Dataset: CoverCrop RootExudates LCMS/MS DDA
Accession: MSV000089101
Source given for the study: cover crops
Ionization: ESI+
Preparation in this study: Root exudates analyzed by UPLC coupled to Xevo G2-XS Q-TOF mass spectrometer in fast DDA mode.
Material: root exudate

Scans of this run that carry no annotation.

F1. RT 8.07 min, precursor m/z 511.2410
MZ Int.
149.029 9
159.085 14
201.095 19
209.122 33
210.122 8
237.111 100
268.247 10
288.134 10
294.174 8
468.170 8

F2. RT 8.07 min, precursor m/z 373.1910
MZ Int.
123.123 20
145.035 17
152.052 19
245.149 17
266.992 30
267.003 27
269.270 40
270.266 100
350.121 20
356.073 17

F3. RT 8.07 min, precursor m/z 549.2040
MZ Int.
152.108 62
201.113 73
233.159 91
267.128 70
268.029 52
295.188 100
349.144 52
382.182 70
502.341 58
509.332 91

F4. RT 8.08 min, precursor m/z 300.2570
MZ Int.
93.071 9
100.078 100
128.115 9
135.075 11
201.154 11
203.144 14
282.223 18
282.277 19
282.292 14
283.141 13

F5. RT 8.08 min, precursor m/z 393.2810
MZ Int.
126.059 43
135.084 13
228.071 12
268.261 13
268.270 37
290.247 39
335.304 100
350.242 17
353.145 20
353.177 16

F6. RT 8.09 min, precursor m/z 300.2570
MZ Int.
95.055 42
100.075 100
100.082 51
105.079 42
117.066 29
147.142 26
177.126 49
213.101 28
220.112 23
277.889 38

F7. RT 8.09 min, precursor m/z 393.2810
MZ Int.
107.047 26
126.056 23
185.034 16
209.133 19
221.105 16
268.253 19
290.248 16
290.258 26
335.309 100
353.173 24

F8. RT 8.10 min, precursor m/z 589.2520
MZ Int.
72.053 27
207.079 100
208.070 24
279.090 31
305.078 21
361.239 27
531.131 27
531.234 30
534.227 28
575.586 59

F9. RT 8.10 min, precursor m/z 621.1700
MZ Int.
149.025 32
229.047 100
350.741 28
436.122 23
499.275 35
540.317 30
576.161 39
594.316 24
603.322 27
604.335 58

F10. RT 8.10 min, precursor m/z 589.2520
MZ Int.
86.102 100
169.150 46
275.198 62
308.191 57
351.148 72
373.148 60
378.657 57
454.229 57
547.133 50
568.242 50

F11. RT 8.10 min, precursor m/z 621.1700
MZ Int.
189.062 59
249.113 50
276.166 52
375.307 76
393.196 66
433.254 100
511.238 57
558.286 86
580.327 57
608.787 86

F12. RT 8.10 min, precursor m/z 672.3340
MZ Int.
147.114 39
229.044 100
261.138 54
455.280 43
480.131 44
577.149 65
583.773 68
590.210 46
591.234 54
663.840 51

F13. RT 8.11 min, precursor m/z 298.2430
MZ Int.
79.059 39
81.075 36
83.087 77
95.088 63
97.099 38
100.113 87
171.058 37
182.168 45
240.146 46
298.244 100

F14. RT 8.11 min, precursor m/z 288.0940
MZ Int.
83.086 14
117.036 59
188.032 100
189.044 12
190.045 11
190.053 14
205.109 11
270.106 14
270.119 11
271.114 22

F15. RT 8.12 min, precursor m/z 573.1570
MZ Int.
162.092 37
166.090 39
229.049 100
271.164 43
293.136 45
297.146 37
308.688 87
318.210 35
445.749 47
532.250 47

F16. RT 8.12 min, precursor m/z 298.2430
MZ Int.
69.073 48
83.086 70
91.056 70
93.074 49
100.112 100
101.119 56
111.084 64
163.149 72
181.158 63
280.265 66

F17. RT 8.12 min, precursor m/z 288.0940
MZ Int.
117.036 18
188.037 100
188.073 22
190.122 16
245.091 20
246.179 15
270.108 27
270.226 18
272.072 18
273.176 20

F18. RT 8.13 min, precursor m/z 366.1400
MZ Int.
107.086 17
211.101 26
241.084 100
246.091 15
263.163 23
265.162 17
279.145 36
285.162 17
306.160 16
348.225 16

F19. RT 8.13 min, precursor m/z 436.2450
MZ Int.
89.063 73
169.047 63
252.241 100
305.147 60
355.201 77
387.204 69
395.257 85
396.338 73
411.093 67
414.701 87

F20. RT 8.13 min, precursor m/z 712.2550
MZ Int.
177.113 4
207.066 31
265.110 100
266.107 10
279.189 5
325.198 4
472.155 5
472.185 8
525.298 4
544.805 6

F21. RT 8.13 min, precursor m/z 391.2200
MZ Int.
132.084 42
151.117 100
194.125 33
227.063 50
277.102 41
317.192 32
350.193 47
355.231 30
373.247 82
391.215 54

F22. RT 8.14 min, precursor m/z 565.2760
MZ Int.
135.103 15
150.024 12
261.117 16
396.333 22
442.812 15
519.252 20
536.268 19
545.744 13
548.285 14
565.276 100

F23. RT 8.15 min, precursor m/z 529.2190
MZ Int.
123.123 61
256.172 73
264.133 100
329.076 97
389.309 52
390.111 55
417.148 75
436.731 56
459.245 47
511.183 52

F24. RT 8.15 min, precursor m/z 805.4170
MZ Int.
207.112 4
328.157 4
363.104 4
512.539 4
650.312 4
661.246 5
678.291 4
718.390 4
787.317 5
805.421 100

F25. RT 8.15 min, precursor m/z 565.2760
MZ Int.
103.045 20
111.047 14
229.049 37
305.169 29
320.672 17
378.718 13
445.091 22
549.670 16
557.483 28
565.276 100

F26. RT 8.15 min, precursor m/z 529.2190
MZ Int.
228.090 70
267.206 56
401.157 50
403.162 47
455.767 45
473.138 100
479.222 42
503.276 45
510.731 45
511.309 42

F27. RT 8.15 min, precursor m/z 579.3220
MZ Int.
140.080 70
149.025 100
189.068 47
242.120 53
393.315 43
413.130 51
426.671 63
458.274 59
515.370 41
519.180 49

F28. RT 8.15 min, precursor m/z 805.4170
MZ Int.
411.060 48
468.313 31
507.104 33
535.784 34
605.269 46
638.662 29
721.827 49
759.155 34
771.451 78
805.408 100

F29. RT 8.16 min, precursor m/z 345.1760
MZ Int.
99.043 47
115.055 57
127.074 41
130.049 44
135.131 81
221.881 44
240.984 40
264.196 100
305.100 53
326.293 50

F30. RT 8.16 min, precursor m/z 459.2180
MZ Int.
185.095 100
242.133 98
257.160 76
294.138 74
317.203 86
331.106 79
333.187 86
359.221 100
372.103 98
413.224 90

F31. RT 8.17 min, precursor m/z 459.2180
MZ Int.
211.091 52
288.151 37
289.193 34
314.671 100
336.109 34
350.094 48
395.053 39
401.259 40
419.069 49
424.223 34

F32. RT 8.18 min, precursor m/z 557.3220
MZ Int.
117.101 79
156.102 63
267.133 74
322.739 100
357.184 77
375.226 65
431.173 70
440.228 70
475.212 77
540.214 79

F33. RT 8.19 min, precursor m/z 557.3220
MZ Int.
169.130 100
175.143 92
184.082 58
400.319 87
425.299 61
428.130 56
439.341 60
508.189 58
516.269 58
531.210 52

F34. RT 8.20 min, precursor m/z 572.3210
MZ Int.
109.059 36
207.068 100
291.089 42
316.217 35
366.284 38
420.197 41
477.357 44
479.759 57
487.743 57
515.311 35

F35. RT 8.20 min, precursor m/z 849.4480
MZ Int.
147.102 7
304.157 17
388.256 7
468.333 6
601.331 9
767.815 6
793.365 8
809.566 7
813.671 5
849.441 100

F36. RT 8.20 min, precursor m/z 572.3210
MZ Int.
126.128 56
133.091 83
139.011 100
177.013 56
195.123 69
207.066 72
413.742 61
450.145 56
531.264 94
532.936 52

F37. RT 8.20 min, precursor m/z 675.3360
MZ Int.
207.083 57
371.778 56
379.135 59
406.928 100
593.275 56
594.076 54
633.977 74
634.147 63
635.198 54
675.336 88

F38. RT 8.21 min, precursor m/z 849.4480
MZ Int.
149.957 4
401.169 3
680.180 14
771.464 7
786.937 4
805.467 4
831.440 4
832.379 3
832.474 9
849.449 100

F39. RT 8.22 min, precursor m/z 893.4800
MZ Int.
371.100 3
561.122 5
788.923 4
801.849 6
802.389 13
847.323 5
858.387 5
876.327 6
887.388 8
893.475 100

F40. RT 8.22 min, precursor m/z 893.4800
MZ Int.
385.223 5
470.017 4
619.340 6
675.809 9
812.956 4
861.324 7
872.977 4
876.384 4
884.745 5
893.470 100

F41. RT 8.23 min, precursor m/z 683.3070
MZ Int.
374.058 36
395.852 23
416.280 29
436.190 18
585.271 27
620.187 19
627.660 59
634.193 51
644.715 19
683.302 100

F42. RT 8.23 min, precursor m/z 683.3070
MZ Int.
289.130 35
314.969 73
332.055 31
353.246 37
454.341 48
600.980 31
622.078 39
627.369 100
634.306 31
643.074 40

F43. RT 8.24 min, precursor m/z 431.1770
MZ Int.
143.081 49
229.091 46
259.082 45
283.138 58
303.090 61
340.783 87
342.164 95
371.207 57
391.129 52
414.324 100

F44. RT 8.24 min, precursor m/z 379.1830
MZ Int.
178.035 11
201.095 13
235.123 10
273.019 12
333.148 13
337.113 38
338.108 100
338.125 39
339.110 12
339.193 84

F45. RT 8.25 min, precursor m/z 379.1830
MZ Int.
105.078 9
113.110 14
134.106 9
337.107 20
338.099 55
338.113 100
339.116 24
339.125 10
339.178 24
339.194 27

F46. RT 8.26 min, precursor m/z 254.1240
MZ Int.
81.067 23
81.074 25
95.087 22
106.072 29
109.100 29
123.049 39
149.146 30
186.094 100
198.102 37
199.096 22

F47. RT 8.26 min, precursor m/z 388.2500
MZ Int.
107.083 61
149.104 62
184.214 64
199.123 74
243.174 55
246.159 64
265.137 100
307.174 75
326.215 64
348.251 84

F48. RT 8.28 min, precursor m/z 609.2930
MZ Int.
133.093 26
167.144 25
353.279 38
357.232 26
471.164 30
560.284 28
573.352 25
578.870 27
583.180 25
609.290 100

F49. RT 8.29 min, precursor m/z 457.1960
MZ Int.
115.072 62
121.103 100
135.081 71
149.020 63
149.028 58
211.039 53
241.861 59
242.087 60
411.214 69
421.241 65

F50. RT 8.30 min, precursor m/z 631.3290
MZ Int.
249.141 12
327.164 9
396.265 12
448.232 9
525.264 12
591.259 12
599.139 11
610.417 13
626.312 11
631.331 100

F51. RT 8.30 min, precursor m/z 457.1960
MZ Int.
100.117 60
128.076 74
138.135 77
205.073 63
269.208 71
275.170 81
277.134 65
358.194 100
399.131 81
422.216 69

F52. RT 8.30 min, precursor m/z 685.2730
MZ Int.
213.111 16
265.103 24
265.113 21
325.283 14
405.002 13
480.368 12
486.129 12
503.161 22
615.660 14
685.271 100

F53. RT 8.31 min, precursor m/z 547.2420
MZ Int.
94.075 63
188.159 37
237.091 64
333.168 100
343.236 59
443.731 54
489.185 45
491.203 44
504.291 37
507.041 43

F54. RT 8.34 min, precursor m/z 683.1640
MZ Int.
270.114 53
367.194 87
398.682 100
437.726 73
438.202 50
560.961 86
627.376 72
637.406 52
640.843 64
647.344 66

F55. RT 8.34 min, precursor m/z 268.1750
MZ Int.
79.059 20
81.072 21
91.060 27
95.093 34
121.107 27
163.054 29
206.119 23
210.127 23
226.161 21
268.173 100

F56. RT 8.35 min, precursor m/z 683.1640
MZ Int.
140.066 48
442.225 79
471.346 100
472.197 68
514.234 70
587.365 73
643.411 75
643.442 62
646.309 55
665.352 70

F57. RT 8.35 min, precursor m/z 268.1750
MZ Int.
67.058 100
81.068 80
93.072 71
107.087 72
133.100 69
156.049 56
171.107 61
226.162 85
238.163 61
252.179 56

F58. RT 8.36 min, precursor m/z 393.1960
MZ Int.
57.074 63
143.086 49
189.130 60
205.031 77
216.104 54
235.127 49
258.103 100
305.189 61
307.162 49
353.143 60

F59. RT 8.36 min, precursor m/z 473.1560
MZ Int.
121.071 91
189.066 52
250.193 84
285.148 100
289.189 53
297.168 48
340.247 73
391.139 62
391.816 58
433.224 67

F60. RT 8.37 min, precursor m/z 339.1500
MZ Int.
107.090 39
132.058 39
157.021 35
206.126 38
252.122 30
257.128 100
265.175 33
267.176 34
268.175 33
313.082 30
